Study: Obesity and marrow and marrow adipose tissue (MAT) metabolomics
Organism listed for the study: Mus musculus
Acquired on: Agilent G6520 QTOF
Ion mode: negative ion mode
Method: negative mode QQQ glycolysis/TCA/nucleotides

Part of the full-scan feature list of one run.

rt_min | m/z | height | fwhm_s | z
1.38 | 345.097 | 6.4e2 | 8 | -
1.38 | 370.873 | 5.3e2 | 10 | -
1.40 | 289.908 | 6.6e2 | 9 | -
1.43 | 311.172 | 5.3e2 | 5 | -
1.43 | 171.139 | 4.6e2 | 11 | -
1.43 | 265.150 | 4.4e2 | 13 | -
1.43 | 293.178 | 3.9e2 | 10 | -
1.43 | 330.977 | 3.9e2 | 7 | -
1.45 | 272.884 | 6.9e2 | 11 | -
1.45 | 489.278 | 4.6e2 | 5 | -
1.47 | 272.887 | 6.9e2 | 11 | -
1.50 | 739.350 | 3.5e2 | 7 | -
1.52 | 731.333 | 6.1e2 | 6 | -
1.52 | 641.298 | 6.1e2 | 6 | -
1.52 | 257.933 | 5.4e2 | 5 | -
1.52 | 227.206 | 4.6e2 | 10 | -
1.52 | 587.253 | 3.9e2 | 5 | -
1.52 | 282.254 | 3.6e2 | 8 | -
1.53 | 615.275 | 7.6e2 | 8 | -
1.53 | 643.296 | 6.4e2 | 7 | -
1.53 | 659.303 | 5.9e2 | 7 | -
1.53 | 627.286 | 5.8e2 | 5 | -
1.53 | 113.061 | 3.7e2 | 4 | -
1.55 | 691.317 | 5.3e2 | 7 | -
1.55 | 571.252 | 5.2e2 | 9 | -
1.55 | 743.359 | 5.2e2 | 5 | -
1.55 | 599.282 | 5.0e2 | 12 | -
1.57 | 763.352 | 5.0e2 | 11 | -
1.57 | 729.345 | 4.9e2 | 8 | -
1.58 | 485.233 | 6.0e2 | 7 | -
1.58 | 208.071 | 4.7e2 | 5 | -
1.58 | 741.354 | 3.8e2 | 7 | -
1.60 | 430.978 | 6.5e2 | 7 | -
1.60 | 356.997 | 5.8e2 | 7 | -
1.60 | 418.240 | 4.0e2 | 6 | -
1.60 | 595.289 | 3.7e2 | 6 | -
1.62 | 433.296 | 8.6e2 | 5 | -
1.62 | 331.106 | 8.3e2 | 10 | -
1.62 | 317.095 | 6.6e2 | 8 | -
1.62 | 468.241 | 5.1e2 | 5 | -
